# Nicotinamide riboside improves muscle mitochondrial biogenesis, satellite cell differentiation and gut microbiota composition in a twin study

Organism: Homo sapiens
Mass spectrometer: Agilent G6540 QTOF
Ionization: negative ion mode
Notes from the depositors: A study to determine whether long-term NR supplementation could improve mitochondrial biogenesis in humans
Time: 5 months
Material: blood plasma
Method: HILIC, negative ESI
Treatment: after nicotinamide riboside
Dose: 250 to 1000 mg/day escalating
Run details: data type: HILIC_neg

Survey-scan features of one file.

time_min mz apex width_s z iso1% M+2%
3.37 632.421 8.9e2 11 - - -
3.37 184.832 8.1e2 10 - - -
3.38 540.994 1.2e3 37 - - -
3.38 384.992 1.2e3 2 - - -
3.38 746.998 1.2e3 10 - - -
3.38 582.999 1.1e3 10 - - -
3.38 594.998 9.8e2 20 - - -
3.38 560.486 9.6e2 7 2 91 -
3.38 1008.071 9.5e2 9 - - -
3.38 608.999 9.1e2 5 - - -
3.38 558.490 8.9e2 15 - - -
3.38 708.351 8.8e2 7 - - -
3.38 431.001 8.5e2 13 - - -
3.38 739.009 8.4e2 5 - - -
3.38 1000.086 8.3e2 7 - - -
3.39 396.991 1.3e3 6 - - -
3.39 482.998 1.2e3 30 - - -
3.39 1002.082 1.2e3 8 - - -
3.39 562.998 1.1e3 5 - - -
3.39 455.000 1.1e3 6 - - -
3.39 494.996 1.0e3 12 - - -
3.39 252.992 9.9e2 13 - - -
3.39 475.000 9.7e2 7 - - -
3.39 645.004 9.5e2 8 - - -
3.39 286.991 9.4e2 6 - - -
3.39 399.005 9.2e2 4 - - -
3.39 671.000 9.0e2 33 - - -
3.39 558.485 8.8e2 6 - - -
3.39 689.001 8.6e2 8 - - -
3.39 328.990 8.5e2 9 - - -
3.39 479.000 8.4e2 4 - - -
3.39 601.001 8.0e2 7 - - -
3.40 112.897 1.3e3 13 - - -
3.40 473.003 1.2e3 9 - - -
3.40 317.001 1.1e3 5 - - -
3.40 514.998 1.1e3 17 - - -
3.40 520.999 1.1e3 10 - - -
3.40 498.998 1.0e3 8 - - -
3.40 630.424 1.0e3 10 - - -
3.40 426.991 1.0e3 9 - - -
3.40 536.999 1.0e3 17 - - -
3.40 500.994 9.8e2 17 - - -
3.40 755.006 9.7e2 13 - - -
3.40 160.842 9.6e2 18 - - -
3.40 745.004 9.5e2 17 - - -
3.40 386.998 9.4e2 6 - - -
3.40 364.996 9.3e2 12 - - -
3.40 741.004 9.1e2 39 - - -
3.40 260.761 8.9e2 16 - - -
3.40 905.002 8.9e2 5 - - -
3.40 733.004 8.8e2 44 - - -
3.40 642.993 8.8e2 4 - - -
3.40 596.999 8.8e2 13 - - -
3.40 651.005 8.8e2 2 - - -
3.40 424.998 8.5e2 7 - - -
3.40 797.006 8.2e2 31 - - -
3.40 766.996 8.1e2 10 - - -
3.40 380.993 8.0e2 7 - - -
3.41 490.996 1.3e3 26 - - -
3.41 448.996 1.3e3 36 - - -
3.41 587.002 1.3e3 61 - - -
3.41 392.994 1.1e3 17 - - -
3.41 432.997 1.1e3 15 - - -
3.41 602.999 1.1e3 25 - - -
3.41 506.998 1.1e3 9 - - -
3.41 294.986 1.1e3 15 - - -
3.41 402.995 1.1e3 16 - - -
3.41 528.996 1.0e3 10 - - -
3.41 534.999 1.0e3 9 - - -
3.41 466.999 1.0e3 5 - - -
3.41 580.997 1.0e3 10 - - -
3.41 372.994 9.7e2 7 - - -
3.41 639.001 9.6e2 17 - - -
3.41 674.998 9.5e2 4 - - -
3.41 620.994 9.5e2 10 - - -
3.41 352.994 9.5e2 10 - - -
3.41 719.004 9.4e2 35 - - -
3.41 751.005 8.5e2 28 - - -
3.41 907.000 8.4e2 12 - - -
3.41 941.013 8.1e2 21 - - -
3.41 773.000 8.1e2 13 - - -
3.42 423.001 1.2e3 39 - - -
3.42 384.997 1.2e3 3 - - -
3.42 516.996 1.1e3 31 - - -
3.42 566.998 1.1e3 18 - - -
3.42 532.996 1.1e3 6 - - -
3.42 612.998 1.1e3 24 - - -
3.42 244.987 1.1e3 12 - - -
3.42 576.994 1.1e3 9 - - -
3.42 270.986 1.0e3 5 - - -
3.42 346.999 9.8e2 7 - - -
3.42 789.004 9.6e2 15 - - -
3.42 296.994 9.6e2 7 - - -
3.42 428.997 9.5e2 10 - - -
3.42 487.001 9.5e2 7 - - -
3.42 762.999 9.1e2 6 - - -
3.42 653.002 8.7e2 24 - - -
3.42 624.998 8.4e2 12 - - -
3.42 787.005 8.3e2 8 - - -
3.42 727.004 8.2e2 9 - - -
3.42 845.000 8.0e2 6 - - -
3.43 356.999 1.2e3 10 - - -
3.43 302.991 1.2e3 21 - - -
3.43 354.986 1.1e3 13 - - -
3.43 492.992 1.1e3 7 - - -
3.43 636.998 1.1e3 8 - - -
3.43 478.995 1.1e3 10 - - -
3.43 791.004 1.0e3 10 - - -
3.43 693.002 1.0e3 5 - - -
3.43 256.767 1.0e3 12 - - -
3.43 518.995 1.0e3 12 - - -
3.43 438.994 1.0e3 10 - - -
3.43 691.005 1.0e3 4 - - -
3.43 622.999 9.9e2 23 - - -
3.43 713.001 9.8e2 23 - - -
3.43 697.001 9.6e2 15 - - -
3.43 663.004 8.9e2 8 - - -
3.43 230.989 8.2e2 7 - - -
3.43 859.010 8.0e2 5 - - -
3.44 322.992 1.1e3 7 - - -
3.44 292.988 1.0e3 28 - - -
3.44 669.000 1.0e3 31 - - -
3.44 552.998 1.0e3 19 - - -
3.44 404.998 1.0e3 7 - - -
3.44 288.990 1.0e3 6 - - -
3.44 631.001 9.5e2 17 - - -
3.44 657.001 9.1e2 32 - - -
3.44 659.001 8.8e2 14 - - -
3.44 709.006 8.8e2 5 - - -
3.44 735.002 8.7e2 19 - - -
3.44 715.002 8.6e2 17 - - -
3.44 649.002 8.6e2 9 - - -
3.44 544.989 8.4e2 9 - - -
3.44 736.998 8.3e2 6 - - -
3.44 496.995 8.3e2 10 - - -
3.44 606.991 8.3e2 6 - - -
3.44 136.863 8.1e2 18 - - -
3.45 400.995 1.2e3 9 - - -
3.45 380.997 1.2e3 23 - - -
3.45 468.996 1.2e3 12 - - -
3.45 481.003 1.1e3 7 - - -
3.45 339.004 1.1e3 4 - - -
3.45 590.990 1.1e3 6 - - -
3.45 446.993 1.0e3 12 - - -
3.45 300.992 1.0e3 9 - - -
3.45 753.010 9.7e2 6 - - -
3.45 651.002 9.4e2 8 - - -
3.45 312.991 8.4e2 7 - - -
3.45 698.996 8.1e2 9 - - -
3.46 450.997 1.3e3 21 - - -
3.46 484.996 1.2e3 53 - - -
3.46 548.998 1.2e3 15 - - -
3.46 416.997 1.2e3 67 - - -
3.46 340.998 1.1e3 18 - - -
3.46 314.992 1.1e3 14 - - -
3.46 616.999 1.1e3 12 - - -
3.46 600.995 1.1e3 22 - - -
3.46 342.990 1.0e3 7 - - -
3.46 717.001 1.0e3 6 - - -
3.46 505.000 1.0e3 15 - - -
3.46 460.992 9.5e2 4 - - -
3.46 408.628 9.4e2 13 - - -
3.46 769.004 9.3e2 28 - - -
3.46 259.001 8.9e2 13 - - -
3.46 322.997 8.6e2 9 - - -
3.46 577.003 8.5e2 12 - - -
3.46 270.990 8.5e2 7 - - -
3.46 684.999 8.3e2 14 - - -
3.46 810.996 8.2e2 6 - - -
3.47 344.988 1.2e3 13 - - -
3.47 584.998 1.1e3 31 - - -
3.47 250.992 1.0e3 9 - - -
3.47 676.995 1.0e3 5 - - -
3.47 486.994 9.9e2 6 - - -
3.47 634.998 9.7e2 6 - - -
3.47 446.998 9.2e2 4 - - -
3.47 462.993 8.7e2 9 - - -
3.47 779.001 8.5e2 12 - - -
3.48 502.997 1.3e3 21 - - -
3.48 555.001 1.1e3 16 - - -
3.48 366.996 1.1e3 17 - - -
3.48 236.981 1.1e3 12 - - -
3.48 883.008 8.9e2 13 - - -
3.48 430.996 8.8e2 4 - - -
3.48 373.001 8.6e2 6 - - -
3.49 522.999 1.2e3 21 - - -
3.49 296.997 1.2e3 47 - - -
3.49 530.992 1.1e3 7 - - -
3.49 246.996 8.7e2 7 - - -
3.50 604.998 1.1e3 24 - - -
3.50 284.997 1.1e3 22 - - -
3.50 472.996 1.1e3 5 - - -
3.50 410.990 1.0e3 4 - - -
3.50 396.995 9.7e2 7 - - -
3.50 286.994 9.2e2 3 - - -
3.50 162.839 9.1e2 12 - - -
3.50 645.002 9.0e2 4 - - -
3.50 626.999 8.4e2 13 - - -
3.50 728.997 8.4e2 17 - - -
3.50 628.996 8.3e2 5 - - -
